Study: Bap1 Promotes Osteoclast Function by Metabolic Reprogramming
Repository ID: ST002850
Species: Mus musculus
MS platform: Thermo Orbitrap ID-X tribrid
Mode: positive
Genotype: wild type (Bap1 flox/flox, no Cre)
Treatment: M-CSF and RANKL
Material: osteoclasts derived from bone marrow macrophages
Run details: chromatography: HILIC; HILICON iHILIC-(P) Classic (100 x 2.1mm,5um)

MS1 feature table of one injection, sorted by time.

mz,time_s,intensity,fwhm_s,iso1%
768.123,401,1.4e4,7,-
514.298,401,1.1e4,12,-
546.203,401,9.0e3,12,-
385.209,401,8.1e3,12,-
289.187,403,1.8e5,11,12
410.725,403,7.4e4,12,30
733.695,403,5.8e4,9,93
573.263,403,5.3e4,7,-
577.311,403,4.6e4,11,60
238.135,403,3.4e4,9,-
381.224,403,2.7e4,11,-
235.092,403,1.6e4,9,-
333.177,403,1.6e4,12,-
355.209,403,1.5e4,9,-
393.191,403,1.3e4,11,-
168.065,403,1.1e4,32,-
144.984,403,8.8e3,14,-
505.262,405,1.3e5,9,22
248.160,405,4.2e4,11,-
431.073,405,3.6e4,7,-
331.156,405,3.3e4,9,30
636.284,405,2.1e4,11,-
578.816,405,1.6e4,7,-
579.066,405,1.2e4,9,-
706.066,407,9.4e4,9,-
204.087,407,6.8e4,11,-
625.116,407,5.2e4,9,-
158.154,407,3.7e4,33,-
104.037,407,3.6e4,135,-
363.188,407,1.7e4,15,-
308.064,407,1.2e4,7,-
501.278,407,8.3e3,16,-
349.054,408,6.5e4,9,-
137.046,408,3.5e4,11,-
220.634,408,2.9e4,13,-
630.071,408,1.9e4,9,-
544.303,408,1.8e4,9,-
444.233,408,1.3e4,9,-
365.185,408,1.2e4,11,-
70.065,408,6.2e3,12,-
